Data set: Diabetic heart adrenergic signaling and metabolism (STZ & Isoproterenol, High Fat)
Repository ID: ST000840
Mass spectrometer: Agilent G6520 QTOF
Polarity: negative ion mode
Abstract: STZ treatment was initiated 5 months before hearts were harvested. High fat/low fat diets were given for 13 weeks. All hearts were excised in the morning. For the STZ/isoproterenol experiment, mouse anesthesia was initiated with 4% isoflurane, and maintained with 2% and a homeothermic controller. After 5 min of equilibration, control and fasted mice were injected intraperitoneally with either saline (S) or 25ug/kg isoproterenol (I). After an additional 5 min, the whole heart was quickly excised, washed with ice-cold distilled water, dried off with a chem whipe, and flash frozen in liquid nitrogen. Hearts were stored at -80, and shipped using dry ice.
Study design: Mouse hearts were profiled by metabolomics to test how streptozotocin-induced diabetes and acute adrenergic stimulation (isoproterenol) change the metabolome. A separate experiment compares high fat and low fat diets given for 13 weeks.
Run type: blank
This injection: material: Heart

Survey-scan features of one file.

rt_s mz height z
722 135.021 3.5e4 1
723 262.860 8.7e3 -
730 191.045 2.8e4 1
737 378.225 7.1e3 1
738 181.025 7.5e3 1
741 179.046 1.4e4 1
744 326.838 8.9e3 -
747 145.089 4.8e4 1
748 204.903 2.7e4 -
758 131.075 2.3e4 1
763 195.041 9.8e3 1
769 260.867 8.5e3 -
774 276.841 6.6e3 -
778 342.812 8.4e3 -
781 236.850 1.1e4 1
782 278.834 7.9e3 -
784 220.876 2.7e4 -
800 193.026 8.3e3 1
809 167.012 3.5e5 -
809 124.008 2.6e4 1
809 335.035 2.1e4 1
810 188.993 2.2e4 1
810 204.965 1.8e4 1
810 372.990 8.1e3 1
810 357.016 8.1e3 1
810 244.957 6.9e3 -
821 132.022 8.1e3 -
828 146.037 1.1e5 1
828 168.018 3.2e4 -
828 183.992 2.8e4 1
828 102.050 1.7e4 1
828 128.028 1.6e4 -
828 305.926 7.6e3 -
843 138.933 1.3e4 -
861 593.456 1.3e4 -
886 537.395 8.7e3 1
902 445.314 9.4e3 -
913 467.354 1.0e4 1
919 238.066 1.1e4 2
959 225.055 9.0e3 2
960 224.051 3.7e4 2
1063 406.963 8.6e3 1
1064 390.988 1.1e4 1
1065 350.997 1.2e5 1
1065 366.970 5.2e4 1
1066 703.005 1.6e4 -
1067 513.006 9.4e3 2
1067 309.088 9.0e3 1
1068 164.002 2.8e4 -
1068 283.012 2.4e4 -
1068 718.977 2.0e4 1
1068 239.023 1.7e4 -
1068 285.026 1.1e4 -
1068 1049.002 1.0e4 1
1068 169.968 8.9e3 -
1068 523.997 7.3e3 2
1068 516.011 6.9e3 2
1069 329.016 9.6e5 1
1069 659.044 3.8e5 1
1069 681.024 8.1e4 1
1069 989.072 5.8e4 1
1069 696.995 5.8e4 1
1069 494.030 2.4e4 2
1069 333.009 2.1e4 -
1069 1027.022 2.1e4 1
1069 311.006 1.9e4 1
1069 670.035 1.9e4 2
1070 215.056 2.5e4 1
1070 1011.050 2.4e4 1
1070 505.021 1.8e4 2
1070 663.038 1.5e4 1
1070 545.084 9.6e3 1
1071 159.104 1.1e4 -
1071 284.018 1.1e4 -
1072 662.047 8.7e3 -
1073 1033.029 8.1e3 1
1074 291.070 7.9e5 1
1074 273.060 7.9e3 -
1075 973.095 2.0e4 1
1075 247.081 1.5e4 -
1075 683.024 8.1e3 1
1076 643.067 9.5e4 1
1076 665.047 2.4e4 1
1076 627.089 1.1e4 1
1076 651.058 8.8e3 2
1077 313.039 2.1e5 1
1077 335.020 1.9e4 1
1077 995.073 9.7e3 1
1078 267.024 8.4e3 -
1079 667.041 8.6e3 -
1080 658.041 1.3e4 -
1082 711.972 8.0e3 -
1082 1026.025 7.5e3 -
1082 253.999 6.9e3 -
1083 696.000 1.7e4 -
1084 343.991 1.7e5 1
1084 674.019 7.5e4 1
1084 689.002 9.1e3 1
1084 666.532 7.2e3 1
1084 381.945 6.5e3 1
1085 1004.047 1.4e4 1
1116 112.033 7.8e3 -
1116 255.075 7.6e3 1
1134 232.913 8.6e3 -
1138 309.087 1.7e4 1
1144 239.080 2.7e4 1
1147 325.981 7.4e3 -
1147 383.964 7.0e3 -
1150 365.972 7.7e4 -
1150 695.999 8.9e3 -
1151 267.111 1.5e4 1
1153 674.019 2.0e4 -
1155 343.991 5.6e5 1
1155 710.974 3.4e4 1
1155 253.998 2.0e4 -
1155 726.948 1.3e4 1
1155 748.929 6.7e3 1
1155 405.963 6.6e3 -
1156 291.070 2.7e5 1
1156 688.994 8.6e4 1
1156 381.946 2.7e4 -
1156 1033.997 1.0e4 1
1156 732.955 1.0e4 -
1156 256.013 7.6e3 -
1160 691.992 8.6e3 1
1161 346.988 2.9e4 1
1161 300.002 6.9e3 -
1162 117.012 1.0e4 1
1163 356.975 6.8e3 -
1164 352.983 1.6e4 1
1166 133.006 1.6e4 1
1166 137.019 1.5e4 -
1166 318.965 1.2e4 1
1166 119.019 7.4e3 -
1166 236.977 6.9e3 1
1167 314.952 1.3e4 1
1167 240.990 6.9e3 -
1167 114.997 6.7e3 -
1172 147.021 4.8e4 1
1172 250.991 6.6e3 -
1181 265.030 1.0e4 -
1191 118.935 1.2e4 -
1192 441.955 1.4e4 1
1192 463.936 8.2e3 1
1193 389.035 5.1e4 1
1194 252.902 1.6e4 -
1195 350.996 7.1e3 -
1197 291.070 1.9e5 1
1206 313.039 3.0e4 1
1209 288.936 2.5e4 1
1209 198.944 1.0e4 1
1209 366.912 7.9e3 1
1214 232.912 7.0e3 -
1217 261.060 1.1e4 1
1219 291.070 1.4e5 1
1219 361.059 3.0e4 -
1219 346.040 2.0e4 1
1220 254.969 7.1e4 -
1220 175.018 1.2e4 -
1220 255.976 6.6e3 -
1225 112.930 1.2e5 1
1225 405.011 3.7e4 1
1225 216.917 1.1e4 -
1226 441.965 9.0e3 1
1226 463.945 8.1e3 -
1227 174.937 8.4e3 -
1228 198.908 6.8e3 -
1234 291.070 2.7e5 1
1235 261.060 2.4e4 1
1238 137.016 1.1e4 1
1239 216.969 9.3e3 1
1251 260.995 1.2e4 1
1264 170.823 1.3e4 -
1264 168.826 8.1e3 -
1265 172.821 9.9e3 -
1270 232.912 1.5e4 -
1277 194.895 4.8e4 -
1277 134.886 2.2e4 -
1277 272.870 2.1e4 -
1277 176.885 1.2e4 1
1277 116.922 9.0e3 -
1277 136.883 8.5e3 1
1278 347.024 1.9e4 1
1278 195.895 8.0e3 -
1297 273.059 8.3e3 -
1302 329.021 1.6e4 -
1304 291.070 7.5e5 1
1304 159.104 9.2e3 -
1304 351.004 6.8e3 1
1305 313.049 4.6e4 -
1305 605.131 9.1e3 -
1307 335.031 1.1e4 -
1308 247.081 1.3e4 1
1312 295.015 7.1e3 1
1324 307.063 6.6e3 1
1327 232.912 2.0e4 -
1329 205.024 1.1e4 1
1337 293.983 8.0e3 -
1338 197.029 8.5e3 -
1339 192.012 2.0e4 -
